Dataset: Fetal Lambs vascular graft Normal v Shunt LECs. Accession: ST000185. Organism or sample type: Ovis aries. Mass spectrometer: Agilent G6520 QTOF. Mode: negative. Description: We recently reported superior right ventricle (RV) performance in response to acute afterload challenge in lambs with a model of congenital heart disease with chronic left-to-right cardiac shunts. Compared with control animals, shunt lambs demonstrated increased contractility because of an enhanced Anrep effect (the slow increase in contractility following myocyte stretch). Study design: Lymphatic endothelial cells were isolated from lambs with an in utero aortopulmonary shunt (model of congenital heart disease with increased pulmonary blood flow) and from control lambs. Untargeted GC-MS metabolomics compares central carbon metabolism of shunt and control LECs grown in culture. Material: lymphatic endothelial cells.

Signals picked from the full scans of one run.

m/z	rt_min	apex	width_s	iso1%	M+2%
672.924	5.43	2.0e3	4	-	-
1031.977	5.43	1.6e3	22	-	-
230.064	5.43	1.6e3	18	-	-
324.920	5.45	3.6e3	39	-	-
452.947	5.45	3.5e3	21	-	-
426.904	5.45	3.3e3	21	-	-
424.973	5.45	3.3e3	12	-	-
559.039	5.45	3.2e3	10	-	-
618.854	5.45	2.6e3	29	-	-
312.987	5.45	2.2e3	7	-	-
410.977	5.45	1.9e3	10	-	-
393.989	5.45	1.8e3	14	-	-
507.061	5.45	1.8e3	4	-	-
464.884	5.45	1.6e3	7	-	-
397.036	5.45	1.6e3	9	-	-
226.069	5.46	3.3e3	20	-	-
726.892	5.46	2.5e3	5	-	-
351.022	5.46	2.1e3	12	-	-
200.054	5.48	4.1e3	20	-	-
534.950	5.48	2.7e3	20	-	-
239.076	5.48	2.7e3	10	-	-
228.985	5.48	2.5e3	8	-	-
548.879	5.48	2.4e3	12	-	-
572.923	5.48	2.0e3	24	-	-
568.861	5.48	1.9e3	28	-	-
710.844	5.48	1.9e3	7	-	-
686.824	5.48	1.6e3	8	-	-
604.833	5.48	1.6e3	9	-	-
348.892	5.48	1.6e3	24	-	-
315.032	5.48	1.4e3	19	-	-
313.050	5.50	4.8e3	15	-	-
560.900	5.50	4.1e3	30	-	-
570.916	5.50	2.6e3	16	-	-
592.907	5.50	2.5e3	22	-	-
566.868	5.50	2.1e3	11	-	-
425.053	5.50	1.7e3	8	-	-
369.086	5.50	1.7e3	14	-	-
313.106	5.50	1.6e3	10	-	-
794.834	5.51	1.4e3	6	-	-
478.898	5.53	4.8e3	33	-	-
114.056	5.53	4.7e3	24	-	-
263.032	5.53	3.7e3	7	-	-
620.855	5.53	2.9e3	23	-	-
678.811	5.53	2.8e3	24	-	-
204.942	5.53	2.7e3	28	-	-
508.908	5.53	2.4e3	26	-	-
288.941	5.53	2.3e3	23	-	-
374.035	5.53	1.5e3	7	-	-
492.971	5.53	1.3e3	8	-	-
428.902	5.55	3.8e3	27	-	-
702.859	5.55	2.9e3	8	-	-
326.918	5.55	2.5e3	32	-	-
700.849	5.55	2.3e3	6	-	-
237.091	5.55	2.1e3	52	-	-
540.867	5.55	1.9e3	8	-	-
117.975	5.55	1.5e3	26	-	-
818.795	5.55	1.5e3	6	-	-
296.924	5.55	1.4e3	14	-	-
344.904	5.56	4.0e3	34	-	-
147.988	5.56	3.0e3	26	-	-
228.983	5.56	2.2e3	13	-	-
330.116	5.56	2.0e3	18	-	-
464.877	5.56	1.9e3	8	-	-
738.788	5.56	1.9e3	5	-	-
708.829	5.56	1.8e3	6	-	-
258.986	5.56	1.7e3	8	-	-
605.996	5.56	1.6e3	47	-	-
762.820	5.56	1.6e3	6	-	-
258.078	5.58	2.4e3	23	-	-
179.009	5.58	2.1e3	15	-	-
652.770	5.58	1.7e3	8	-	-
206.942	5.58	1.7e3	21	-	-
406.855	5.58	1.6e3	37	-	-
264.902	5.58	1.6e3	8	-	-
684.804	5.58	1.4e3	8	-	-
662.793	5.58	1.4e3	10	-	-
252.903	5.58	1.4e3	19	-	-
640.759	5.58	1.4e3	8	-	-
180.066	5.60	2.6e3	71	-	-
570.906	5.60	2.3e3	11	-	-
510.907	5.60	2.3e3	25	-	-
598.820	5.60	1.8e3	10	-	-
604.818	5.60	1.8e3	4	-	-
486.859	5.60	1.8e3	29	-	-
664.778	5.60	1.7e3	13	-	-
690.983	5.60	1.4e3	5	-	-
267.074	5.60	1.4e3	13	-	-
296.971	5.60	1.4e3	9	-	-
608.887	5.60	1.4e3	12	-	-
234.886	5.61	4.7e3	52	-	-
260.981	5.61	2.2e3	43	-	-
466.881	5.61	1.8e3	40	-	-
188.041	5.61	1.6e3	8	-	-
480.898	5.63	4.8e3	26	-	-
346.901	5.63	3.7e3	36	-	-
318.886	5.63	3.2e3	22	-	-
236.020	5.63	2.3e3	25	-	-
594.812	5.63	2.0e3	15	-	-
458.874	5.63	1.9e3	11	-	-
738.771	5.63	1.8e3	7	-	-
300.989	5.63	1.8e3	8	-	-
384.876	5.63	1.6e3	20	-	-
582.787	5.63	1.6e3	16	-	-
371.061	5.63	1.5e3	5	-	-
746.766	5.63	1.4e3	8	-	-
780.025	5.63	1.4e3	21	-	-
258.930	5.65	4.5e3	40	-	-
263.034	5.65	3.6e3	37	-	-
322.855	5.65	3.4e3	52	-	-
404.859	5.65	2.3e3	46	-	-
680.812	5.65	2.2e3	13	-	-
598.809	5.65	2.1e3	17	-	-
241.050	5.65	1.9e3	8	-	-
324.853	5.65	1.8e3	9	-	-
262.906	5.65	1.6e3	14	-	-
712.757	5.65	1.6e3	9	-	-
716.746	5.65	1.5e3	15	-	-
724.762	5.65	1.4e3	7	-	-
538.853	5.66	4.5e3	29	-	-
536.855	5.66	3.1e3	39	-	-
378.898	5.66	2.7e3	8	-	-
174.932	5.66	2.4e3	50	-	-
572.774	5.66	2.4e3	9	-	-
712.733	5.66	1.7e3	10	-	-
760.790	5.66	1.6e3	4	-	-
626.819	5.66	1.6e3	6	-	-
660.765	5.66	1.5e3	14	-	-
243.961	5.66	1.4e3	6	-	-
117.069	5.66	1.3e3	13	-	-
295.049	5.66	1.3e3	8	-	-
490.922	5.68	2.1e3	16	-	-
236.016	5.68	1.8e3	12	-	-
145.999	5.68	1.8e3	53	-	-
176.928	5.68	1.7e3	47	-	-
658.773	5.68	1.7e3	10	-	-
344.990	5.68	1.6e3	8	-	-
380.814	5.70	1.8e3	35	-	-
562.805	5.70	1.5e3	8	-	-
320.861	5.71	3.2e3	36	-	-
654.771	5.71	2.9e3	38	-	-
596.808	5.71	2.7e3	44	-	-
264.903	5.71	1.6e3	7	-	-
544.823	5.71	1.5e3	4	-	-
143.107	5.71	1.5e3	20	-	-
456.851	5.73	3.6e3	44	-	-
302.874	5.73	2.7e3	44	-	-
324.849	5.73	2.0e3	35	-	-
402.863	5.73	1.9e3	19	-	-
382.875	5.73	1.7e3	13	-	-
236.883	5.73	1.6e3	28	-	-
722.733	5.73	1.6e3	10	-	-
292.054	5.73	1.5e3	7	-	-
746.754	5.73	1.3e3	8	-	-
514.808	5.75	3.6e3	43	-	-
656.767	5.75	2.6e3	30	-	-
376.892	5.75	2.1e3	8	-	-
512.963	5.75	1.6e3	9	-	-
214.049	5.75	1.4e3	44	-	-
484.860	5.75	1.4e3	9	-	-
272.879	5.75	1.3e3	9	-	-
318.889	5.76	3.1e3	9	-	-
454.853	5.76	3.1e3	46	-	-
426.899	5.76	2.2e3	5	-	-
434.836	5.76	2.2e3	8	-	-
253.033	5.76	1.9e3	16	-	-
266.954	5.76	1.9e3	6	-	-
690.685	5.76	1.9e3	9	-	-
736.763	5.76	1.8e3	13	-	-
431.998	5.76	1.7e3	10	-	-
628.725	5.76	1.7e3	14	-	-
408.920	5.76	1.6e3	16	-	-
908.053	5.76	1.4e3	38	-	-
232.889	5.78	4.5e3	53	-	-
512.812	5.78	2.7e3	41	-	-
516.805	5.78	2.6e3	18	-	-
300.877	5.78	2.4e3	37	-	-
652.771	5.78	2.0e3	9	-	-
382.881	5.78	1.9e3	35	-	-
342.966	5.78	1.9e3	6	-	-
524.834	5.78	1.9e3	25	-	-
714.722	5.78	1.8e3	8	-	-
612.697	5.78	1.5e3	8	-	-
242.917	5.78	1.4e3	15	-	-
394.983	5.78	1.3e3	10	-	-
490.764	5.80	3.4e3	43	-	-
574.765	5.80	2.4e3	28	-	-
516.813	5.80	2.4e3	21	-	-
634.723	5.80	1.9e3	8	-	-
614.705	5.80	1.7e3	13	-	-
570.766	5.80	1.7e3	20	-	-
658.757	5.80	1.6e3	11	-	-
524.842	5.80	1.4e3	11	-	-
376.842	5.81	2.4e3	16	-	-
634.733	5.81	2.2e3	19	-	-
438.852	5.81	2.1e3	7	-	-
430.966	5.81	1.8e3	11	-	-
594.810	5.81	1.6e3	18	-	-
407.959	5.81	1.5e3	27	-	-
688.679	5.81	1.4e3	19	-	-
408.916	5.81	1.4e3	17	-	-
